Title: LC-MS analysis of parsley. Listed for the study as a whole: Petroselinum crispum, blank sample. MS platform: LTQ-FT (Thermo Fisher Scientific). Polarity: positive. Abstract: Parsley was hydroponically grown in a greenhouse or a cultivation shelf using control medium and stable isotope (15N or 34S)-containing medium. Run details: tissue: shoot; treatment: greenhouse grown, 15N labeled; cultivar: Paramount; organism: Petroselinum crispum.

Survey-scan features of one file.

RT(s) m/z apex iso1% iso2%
2170 476.1763 6.9e4 - -
2172 524.2339 3.2e4 - -
2173 399.1649 7.1e4 22 -
2173 439.2174 3.4e4 24 -
2175 434.2020 5.6e4 23 -
2177 963.2777 3.4e4 48 -
2177 485.2594 3.3e4 - -
2177 581.6250 2.4e4 - -
2179 418.2648 1.1e5 18 -
2179 497.1895 3.7e4 19 -
2181 158.7589 1.2e5 - -
2181 344.2279 5.5e4 - -
2181 481.2257 5.1e4 24 -
2181 507.2074 3.6e4 24 -
2181 295.1023 3.2e4 - -
2181 476.2462 2.5e4 44 -
2181 439.1942 2.5e4 25 -
2183 692.3339 7.1e4 26 -
2183 526.2206 3.2e4 - -
2183 183.0862 2.7e4 - -
2183 581.5945 2.5e4 - -
2184 312.1653 7.2e4 12 -
2184 238.1375 6.2e4 16 -
2184 543.2702 3.9e4 41 -
2184 542.2446 3.5e4 - -
2184 419.1315 2.8e4 - -
2184 581.5752 2.5e4 - -
2186 577.3070 4.4e4 30 -
2186 621.3379 3.5e4 33 -
2186 581.6100 3.5e4 - -
2186 613.9176 2.6e4 - -
2188 502.2497 6.0e4 20 7
2188 496.2390 5.3e4 22 -
2188 615.2628 4.8e4 29 -
2188 581.6058 3.3e4 - -
2188 622.3646 3.3e4 28 -
2188 526.2153 3.3e4 - -
2188 736.6964 2.4e4 - -
2193 365.1571 1.1e5 14 9
2193 372.2591 1.0e5 17 -
2195 172.1136 2.8e4 - -
2199 523.2023 5.5e4 26 -
2201 172.0667 2.8e4 - -
2203 476.1763 5.5e4 - -
2205 804.3286 6.1e4 40 11
2205 305.5797 4.2e4 - -
2205 802.2769 3.5e4 49 -
2205 203.7241 3.4e4 - -
2207 389.2170 2.7e4 16 -
2208 707.2764 2.6e4 41 -
2210 501.2364 9.8e4 15 4
2210 483.2260 4.8e4 19 -
2210 526.2495 4.5e4 21 -
2210 114.7125 3.7e4 - -
2210 178.7608 2.6e4 - -
2212 172.0667 8.0e4 - -
2212 541.2289 5.9e4 17 -
2212 724.3024 3.3e4 31 -
2212 344.1275 2.8e4 - -
2212 521.2596 2.7e4 31 -
2212 418.2284 2.5e4 - -
2212 432.2441 2.3e4 - -
2214 386.1445 1.0e5 17 -
2214 327.1075 4.7e4 19 10
2214 571.2368 3.1e4 - -
2214 815.2611 2.6e4 47 -
2214 345.1309 2.5e4 - -
2214 650.0503 2.5e4 - -
2216 979.3092 1.1e5 56 19
2216 172.0676 7.7e4 - -
2216 489.1604 6.2e4 23 87
2216 114.7125 4.4e4 - -
2216 581.6402 2.5e4 - -
2218 365.0633 9.2e4 14 6
2218 788.2979 3.0e4 50 -
2218 372.1653 2.6e4 - -
2218 653.2077 2.4e4 30 -
2220 502.2497 8.7e4 22 -
2220 828.3508 2.9e4 36 -
2222 487.1976 4.5e4 20 -
2224 341.1806 8.3e4 - -
2224 371.2065 2.8e4 20 -
2226 581.6121 3.0e4 - -
2226 526.2228 2.9e4 - -
2226 650.0343 2.7e4 - -
2226 735.2761 2.6e4 36 -
2228 581.6231 2.9e4 - -
2228 684.3441 2.8e4 28 -
2228 183.0862 2.7e4 - -
2228 477.1817 2.4e4 - -
2229 506.2131 1.1e5 22 -
2231 341.1806 1.2e5 18 -
2231 386.2384 1.1e5 21 -
2231 320.5849 1.0e5 - -
2231 213.7278 8.5e4 23 -
2231 320.5901 4.8e4 23 -
2231 526.2322 2.9e4 - -
2231 650.0446 2.8e4 - -
2233 1281.3364 5.9e4 70 25
2235 773.2140 2.8e4 35 -
